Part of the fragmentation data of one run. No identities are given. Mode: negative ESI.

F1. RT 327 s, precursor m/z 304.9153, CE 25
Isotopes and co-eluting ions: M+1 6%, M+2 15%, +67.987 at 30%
• 146.9608(18)
• 174.9560(100)
• 304.9146(4)

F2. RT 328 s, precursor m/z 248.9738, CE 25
• 112.9850(100)
• 180.9118(12)
• 180.9229(8)
• 180.9731(3)
• 248.9741(90)

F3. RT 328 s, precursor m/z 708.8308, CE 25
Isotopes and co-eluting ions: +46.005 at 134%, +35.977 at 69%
• 112.9849(100)
• 164.9249(45)
• 174.9570(40)
• 215.1679(75)
• 232.9180(44)
• 396.1257(43)
• 436.8875(45)
• 446.4853(37)
• 504.7978(40)
• 560.3070(40)

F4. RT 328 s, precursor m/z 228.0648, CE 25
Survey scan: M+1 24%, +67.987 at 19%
• 78.9583(27)
• 91.8922(8)
• 131.9845(28)
• 143.9093(9)
• 159.9793(73)
• 160.9762(15)
• 168.0428(100)
• 170.1121(8)
• 177.0059(6)
• 214.7796(13)

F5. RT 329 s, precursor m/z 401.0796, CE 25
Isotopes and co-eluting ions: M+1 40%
• 112.9849(100)
• 129.9760(11)
• 170.9766(10)
• 174.9560(11)
• 180.9729(13)
• 196.8869(12)
• 248.9080(21)
• 248.9593(13)
• 264.8750(21)
• 264.9380(24)
• 313.0998(28)
• 331.1099(56)
• 357.0916(47)

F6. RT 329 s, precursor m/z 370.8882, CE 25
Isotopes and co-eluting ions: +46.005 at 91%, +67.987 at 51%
• 164.9271(17)
• 166.9242(100)
• 174.9566(55)
• 234.9119(22)
• 255.9424(14)
• 345.6873(14)

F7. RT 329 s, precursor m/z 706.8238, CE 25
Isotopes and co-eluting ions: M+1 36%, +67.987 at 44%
• 85.9137(20)
• 112.9852(50)
• 162.0651(18)
• 173.0999(19)
• 174.9559(34)
• 304.9147(100)
• 434.8734(89)
• 549.0229(21)
• 640.0228(21)

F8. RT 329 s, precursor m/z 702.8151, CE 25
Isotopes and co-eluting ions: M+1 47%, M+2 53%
• 112.9850(74)
• 164.9145(33)
• 278.9160(100)
• 294.8871(74)
• 304.9143(91)
• 421.9547(35)
• 467.4320(38)

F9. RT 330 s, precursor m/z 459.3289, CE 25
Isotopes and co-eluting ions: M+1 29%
• 112.9842(2)
• 174.9549(4)
• 254.9245(3)
• 459.3293(100)

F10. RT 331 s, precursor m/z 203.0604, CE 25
• 114.9380(6)
• 118.9656(10)
• 156.9555(2)
• 156.9990(4)
• 158.9973(4)
• 161.0130(100)
• 175.0656(2)
• 184.9505(2)
• 203.0602(24)

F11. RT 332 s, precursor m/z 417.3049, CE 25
• 79.9044(18)
• 84.9150(23)
• 212.9330(68)
• 214.7790(49)
• 280.9191(100)
• 390.2663(24)

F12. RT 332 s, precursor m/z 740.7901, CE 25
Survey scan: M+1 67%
• 112.9851(100)
• 147.1666(29)
• 214.2665(67)
• 301.9440(37)
• 348.2406(30)

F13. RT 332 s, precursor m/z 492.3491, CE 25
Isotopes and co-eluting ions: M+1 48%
• 110.0606(14)
• 112.9857(17)
• 158.9778(17)
• 174.9561(41)
• 196.0394(18)
• 232.7609(15)
• 242.2217(16)
• 288.9364(72)
• 359.8600(17)
• 492.3486(100)

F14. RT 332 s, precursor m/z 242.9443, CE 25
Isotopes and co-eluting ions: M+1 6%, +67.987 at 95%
• 146.9608(24)
• 174.9559(100)

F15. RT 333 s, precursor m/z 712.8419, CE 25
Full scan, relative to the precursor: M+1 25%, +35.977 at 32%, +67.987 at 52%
• 102.9556(9)
• 112.9850(28)
• 135.9190(9)
• 163.0750(9)
• 174.9564(15)
• 214.2128(28)
• 249.9447(10)
• 304.9146(100)
• 372.9062(18)
• 558.1980(11)

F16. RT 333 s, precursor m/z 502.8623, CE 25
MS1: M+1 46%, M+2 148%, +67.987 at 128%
• 174.9566(46)
• 205.1139(10)
• 287.2637(10)
• 304.9149(100)
• 359.2057(10)
• 434.8735(13)

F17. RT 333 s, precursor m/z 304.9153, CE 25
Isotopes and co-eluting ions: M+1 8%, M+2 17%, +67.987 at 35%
• 146.9608(17)
• 174.9559(100)
• 304.9151(3)

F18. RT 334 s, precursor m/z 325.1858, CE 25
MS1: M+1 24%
• 89.1095(5)
• 104.9530(4)
• 126.9045(9)
• 144.9038(4)
• 146.9609(8)
• 174.9561(10)
• 182.0268(4)
• 189.0082(30)
• 279.8568(6)
• 301.9034(4)
• 307.1264(4)
• 325.1843(100)

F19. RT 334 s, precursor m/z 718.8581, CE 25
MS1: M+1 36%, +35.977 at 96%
• 112.9849(45)
• 174.9564(62)
• 242.9447(100)
• 310.9302(39)
• 343.6665(19)
• 378.9201(29)
• 446.8410(21)
• 514.8279(23)
• 519.5888(18)

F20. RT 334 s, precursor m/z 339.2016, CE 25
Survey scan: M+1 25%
• 112.9851(7)
• 134.9758(6)
• 270.8906(10)
• 288.9035(9)
• 292.9083(6)
• 339.2006(100)

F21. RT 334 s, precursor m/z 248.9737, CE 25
• 112.9849(100)
• 180.9118(13)
• 180.9230(9)
• 248.9740(85)

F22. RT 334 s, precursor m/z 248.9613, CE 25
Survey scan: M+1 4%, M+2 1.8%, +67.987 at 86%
• 112.9849(100)
• 180.9122(12)
• 180.9238(7)
• 180.9731(3)

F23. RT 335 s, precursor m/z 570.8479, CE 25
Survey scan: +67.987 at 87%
• 81.9520(8)
• 88.0354(9)
• 174.9561(44)
• 215.9281(17)
• 304.9154(100)
• 366.9006(12)
• 434.8754(39)

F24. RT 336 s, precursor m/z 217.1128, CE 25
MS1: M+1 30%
• 87.0082(9)
• 96.9592(18)
• 96.9690(8)
• 115.9203(13)
• 120.9619(8)
• 127.8697(21)
• 133.0178(15)
• 146.9605(26)
• 148.9487(31)
• 148.9572(25)
• 156.8951(7)
• 159.8596(16)
• 170.8833(9)
• 175.0649(100)
• 214.0806(19)
• 217.1121(19)

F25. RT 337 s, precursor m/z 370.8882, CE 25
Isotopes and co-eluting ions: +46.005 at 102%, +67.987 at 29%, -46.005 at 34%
• 106.0688(10)
• 158.1068(11)
• 166.9236(100)
• 174.9552(59)
• 179.9541(11)
• 234.9132(15)
• 309.0204(12)

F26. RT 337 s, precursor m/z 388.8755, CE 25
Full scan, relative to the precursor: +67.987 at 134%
• 82.0553(10)
• 135.9737(11)
• 174.9557(100)
• 184.9511(16)
• 252.9120(15)
• 260.0882(10)
• 301.9061(15)
• 362.6740(10)

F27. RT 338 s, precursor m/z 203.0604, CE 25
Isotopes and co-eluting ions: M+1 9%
• 114.9382(6)
• 118.9658(10)
• 156.9995(5)
• 158.9979(5)
• 161.0129(100)
• 175.0654(3)
• 184.9509(2)
• 203.0602(23)

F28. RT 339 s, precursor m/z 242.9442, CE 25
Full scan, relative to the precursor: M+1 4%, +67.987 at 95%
• 146.9608(28)
• 174.9559(100)

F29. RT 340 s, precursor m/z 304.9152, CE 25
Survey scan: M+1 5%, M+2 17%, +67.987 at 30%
• 146.9608(15)
• 174.9559(100)
• 304.9157(4)

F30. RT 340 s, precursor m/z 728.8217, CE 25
• 83.0059(32)
• 102.9560(38)
• 112.9847(89)
• 174.9560(42)
• 214.1427(100)
• 242.9459(33)
• 304.9153(85)
• 388.8868(52)

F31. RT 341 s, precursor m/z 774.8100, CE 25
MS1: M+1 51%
• 112.9849(50)
• 217.9224(37)
• 304.9143(59)
• 434.8747(100)
• 592.6685(30)
• 702.8839(25)

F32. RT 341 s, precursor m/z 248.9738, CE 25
• 112.9849(100)
• 180.9119(12)
• 180.9231(7)
• 180.9729(2)
• 248.9740(85)

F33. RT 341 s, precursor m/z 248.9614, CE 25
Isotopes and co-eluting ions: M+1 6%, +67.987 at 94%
• 112.9849(100)
• 180.9118(11)
• 180.9231(6)
• 180.9726(4)

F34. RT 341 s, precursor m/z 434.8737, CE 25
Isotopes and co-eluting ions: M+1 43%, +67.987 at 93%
• 174.9556(100)
• 244.1314(7)
• 304.8794(12)
• 304.9145(58)

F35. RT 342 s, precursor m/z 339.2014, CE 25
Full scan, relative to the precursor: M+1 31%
• 112.9845(6)
• 114.9381(6)
• 134.9763(7)
• 157.0001(6)
• 202.9634(6)
• 270.8861(8)
• 292.9174(6)
• 339.2010(100)

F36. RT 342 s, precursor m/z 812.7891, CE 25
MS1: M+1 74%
• 77.9244(43)
• 107.9168(39)
• 112.9853(100)
• 116.9840(38)
• 147.8324(39)
• 217.9280(48)
• 419.2426(64)
• 701.9469(60)

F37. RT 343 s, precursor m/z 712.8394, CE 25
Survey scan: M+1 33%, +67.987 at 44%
• 102.9555(9)
• 112.9852(16)
• 174.9564(13)
• 215.9281(13)
• 304.9153(100)
• 372.9023(15)
• 440.8901(10)

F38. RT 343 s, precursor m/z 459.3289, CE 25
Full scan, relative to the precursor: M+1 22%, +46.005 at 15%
• 102.9560(3)
• 107.0265(4)
• 174.9570(5)
• 214.2005(8)
• 254.9245(7)
• 301.9472(3)
• 328.1979(4)
• 459.3284(100)

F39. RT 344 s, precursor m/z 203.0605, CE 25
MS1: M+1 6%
• 114.9381(6)
• 118.9656(8)
• 146.9606(2)
• 156.9991(5)
• 158.9975(5)
• 161.0130(100)
• 175.0650(2)
• 201.0452(2)
• 203.0602(21)

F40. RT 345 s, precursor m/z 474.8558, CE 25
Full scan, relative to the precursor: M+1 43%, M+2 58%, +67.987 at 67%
• 131.0834(26)
• 164.9295(35)
• 214.0211(90)
• 249.2991(28)
• 270.8879(100)
• 278.9174(31)
• 301.9085(38)
• 306.1130(27)
• 338.8814(95)
• 419.2603(30)

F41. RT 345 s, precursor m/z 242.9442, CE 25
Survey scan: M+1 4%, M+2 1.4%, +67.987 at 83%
• 146.9608(27)
• 174.9559(100)

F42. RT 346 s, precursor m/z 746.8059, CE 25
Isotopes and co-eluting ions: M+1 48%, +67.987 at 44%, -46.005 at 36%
• 91.0639(39)
• 101.0843(33)
• 103.0424(35)
• 112.9849(100)
• 170.1131(33)
• 222.7475(30)

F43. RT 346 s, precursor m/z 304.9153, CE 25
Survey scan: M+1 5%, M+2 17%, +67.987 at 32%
• 146.9608(18)
• 174.9559(100)
• 304.9153(3)

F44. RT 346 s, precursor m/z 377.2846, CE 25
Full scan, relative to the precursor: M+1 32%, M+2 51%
• 104.9534(100)
• 112.9863(30)
• 164.9235(31)
• 174.9569(49)
• 240.9313(42)
• 301.9462(32)

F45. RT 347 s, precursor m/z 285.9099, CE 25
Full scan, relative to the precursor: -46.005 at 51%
• 142.1345(18)
• 183.9134(100)
• 217.2058(31)
• 239.1291(19)
• 257.9164(43)

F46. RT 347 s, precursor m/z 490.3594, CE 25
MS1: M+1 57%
• 121.1014(7)
• 140.1607(7)
• 148.1681(6)
• 215.2412(15)
• 218.9497(10)
• 218.9826(12)
• 286.9368(8)
• 294.8661(6)
• 346.6546(6)
• 388.8868(6)
• 424.3442(8)
• 490.3598(100)

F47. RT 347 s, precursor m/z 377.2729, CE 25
• 104.9530(98)
• 112.9848(33)
• 172.9389(36)
• 174.9555(42)
• 178.9486(35)
• 214.0006(100)
• 302.2048(29)
• 330.0284(27)

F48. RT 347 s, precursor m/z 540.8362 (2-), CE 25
• 91.0843(39)
• 142.5693(35)
• 183.6272(44)
• 268.8865(92)
• 268.9570(47)
• 278.9160(76)
• 334.8971(38)
• 378.8821(51)
• 404.8612(100)
• 848.5779(41)

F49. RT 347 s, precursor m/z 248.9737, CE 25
• 112.9849(100)
• 180.9120(11)
• 180.9238(7)
• 180.9724(3)
• 248.9740(72)

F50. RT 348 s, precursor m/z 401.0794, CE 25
• 110.8628(8)
• 112.9850(100)
• 174.9563(19)
• 180.9722(13)
• 248.9052(14)
• 264.8748(21)
• 264.9385(17)
• 313.0995(20)
• 331.1095(55)
• 333.0053(12)
• 357.0902(32)
• 399.1333(9)

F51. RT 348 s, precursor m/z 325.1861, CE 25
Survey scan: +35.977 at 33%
• 120.9621(4)
• 126.9041(6)
• 144.9427(5)
• 146.9605(6)
• 174.9556(11)
• 188.9482(5)
• 189.0080(31)
• 287.1250(3)
• 325.1848(100)

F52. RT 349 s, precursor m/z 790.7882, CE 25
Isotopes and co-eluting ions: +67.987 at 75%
• 112.9850(100)
• 184.0492(50)
• 304.9151(92)
• 382.8747(51)
• 450.8625(61)

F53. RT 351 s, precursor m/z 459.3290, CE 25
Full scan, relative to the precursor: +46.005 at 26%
• 75.9147(4)
• 86.9696(4)
• 102.9568(6)
• 174.9563(10)
• 220.0138(4)
• 254.9212(14)
• 459.3300(100)

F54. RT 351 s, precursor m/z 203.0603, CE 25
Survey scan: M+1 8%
• 114.9380(7)
• 118.9657(8)
• 156.9991(5)
• 158.9974(4)
• 161.0129(100)
• 175.0649(2)
• 203.0604(24)

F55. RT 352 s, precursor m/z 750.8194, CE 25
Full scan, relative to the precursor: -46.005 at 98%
• 83.0649(44)
• 112.9854(100)
• 190.1900(45)
• 410.8800(98)
• 539.3333(50)

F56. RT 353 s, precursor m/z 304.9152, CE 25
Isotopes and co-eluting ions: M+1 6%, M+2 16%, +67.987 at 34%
• 146.9608(18)
• 174.9559(100)
• 304.9153(4)

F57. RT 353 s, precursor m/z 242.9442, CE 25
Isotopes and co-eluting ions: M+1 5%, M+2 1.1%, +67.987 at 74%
• 146.9608(24)
• 174.9559(100)

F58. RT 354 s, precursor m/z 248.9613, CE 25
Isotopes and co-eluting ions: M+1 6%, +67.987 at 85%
• 112.9849(100)
• 180.9121(12)
• 180.9237(6)
• 180.9728(3)

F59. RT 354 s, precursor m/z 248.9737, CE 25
• 112.9849(100)
• 180.9120(11)
• 180.9230(7)
• 180.9728(3)
• 248.9740(78)

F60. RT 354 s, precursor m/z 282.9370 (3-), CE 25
• 76.5547(10)
• 86.2711(10)
• 88.6550(9)
• 97.5356(9)
• 110.8579(8)
• 127.0667(8)
• 136.3927(8)
• 146.9608(100)
• 146.9823(14)
• 147.2650(9)
• 152.7596(9)
• 152.9783(20)
• 174.9554(12)
• 214.9482(20)
• 216.0817(17)
• 216.1029(12)
• 244.4233(9)
• 270.6281(8)

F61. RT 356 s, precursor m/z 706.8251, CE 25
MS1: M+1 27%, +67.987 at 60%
• 112.9848(32)
• 174.9554(28)
• 304.9152(100)
• 434.8738(84)
• 438.4268(21)
• 584.0109(23)

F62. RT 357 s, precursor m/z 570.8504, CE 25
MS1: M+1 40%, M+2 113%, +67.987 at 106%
• 155.9504(10)
• 174.9558(45)
• 304.9152(100)
• 434.8739(42)

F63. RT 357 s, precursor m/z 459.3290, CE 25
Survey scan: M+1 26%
• 174.9552(4)
• 254.9199(8)
• 271.1931(3)
• 459.3297(100)

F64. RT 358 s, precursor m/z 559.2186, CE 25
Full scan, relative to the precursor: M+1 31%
• 102.9556(9)
• 174.9559(12)
• 218.9826(19)
• 286.9387(29)
• 342.2763(10)
• 559.2192(100)

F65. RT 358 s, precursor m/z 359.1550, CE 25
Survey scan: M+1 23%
• 77.0794(2)
• 112.9849(2)
• 154.8983(2)
• 154.9730(2)
• 154.9959(2)
• 164.9268(5)
• 174.9560(4)
• 331.7629(2)
• 359.1550(100)

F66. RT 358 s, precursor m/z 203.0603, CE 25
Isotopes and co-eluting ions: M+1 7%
• 114.9380(7)
• 115.9202(2)
• 118.9656(9)
• 156.9992(6)
• 158.9978(6)
• 161.0129(100)
• 201.0448(3)
• 203.0606(22)

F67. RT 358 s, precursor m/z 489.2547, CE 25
• 140.0240(9)
• 148.9564(38)
• 174.9565(29)
• 216.9449(85)
• 284.9329(100)
• 359.1549(65)
• 427.2178(44)
• 443.2501(29)

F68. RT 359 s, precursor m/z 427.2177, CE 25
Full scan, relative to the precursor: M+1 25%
• 112.9849(7)
• 174.9557(6)
• 231.1903(4)
• 290.9348(4)
• 341.8764(3)
• 400.4482(4)
• 427.2180(100)

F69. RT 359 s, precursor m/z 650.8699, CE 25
• 112.9858(5)
• 174.9562(33)
• 224.0703(15)
• 242.9446(44)
• 248.0650(6)
• 310.9338(12)
• 365.3439(100)
• 366.3483(20)
• 378.8658(7)
• 378.9209(7)
• 590.4208(62)
• 591.4267(28)

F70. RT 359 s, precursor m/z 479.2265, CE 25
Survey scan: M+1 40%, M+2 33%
• 206.9158(35)
• 213.9910(22)
• 271.9305(14)
• 274.9041(100)
• 342.8938(21)
• 419.4273(13)
• 441.0995(13)

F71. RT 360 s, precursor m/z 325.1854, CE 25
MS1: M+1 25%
• 77.0144(3)
• 119.9457(3)
• 126.9041(5)
• 146.9606(9)
• 172.0983(4)
• 174.9551(11)
• 188.9472(5)
• 189.0082(29)
• 213.9037(8)
• 256.8636(4)
• 279.8570(5)
• 325.1843(100)

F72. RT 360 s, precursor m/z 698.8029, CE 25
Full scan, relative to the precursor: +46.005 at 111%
• 78.6537(79)
• 82.8315(63)
• 85.4678(72)
• 98.8250(75)
• 110.1790(92)
• 112.9848(100)

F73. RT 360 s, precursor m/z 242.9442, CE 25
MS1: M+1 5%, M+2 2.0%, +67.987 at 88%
• 146.9608(28)
• 174.9559(100)

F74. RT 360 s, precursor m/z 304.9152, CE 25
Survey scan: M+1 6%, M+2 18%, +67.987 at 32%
• 146.9607(16)
• 174.9559(100)
• 304.9149(4)

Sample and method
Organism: Homo sapiens
Mass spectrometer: ABI Sciex 6600 TripleTOF
Preparation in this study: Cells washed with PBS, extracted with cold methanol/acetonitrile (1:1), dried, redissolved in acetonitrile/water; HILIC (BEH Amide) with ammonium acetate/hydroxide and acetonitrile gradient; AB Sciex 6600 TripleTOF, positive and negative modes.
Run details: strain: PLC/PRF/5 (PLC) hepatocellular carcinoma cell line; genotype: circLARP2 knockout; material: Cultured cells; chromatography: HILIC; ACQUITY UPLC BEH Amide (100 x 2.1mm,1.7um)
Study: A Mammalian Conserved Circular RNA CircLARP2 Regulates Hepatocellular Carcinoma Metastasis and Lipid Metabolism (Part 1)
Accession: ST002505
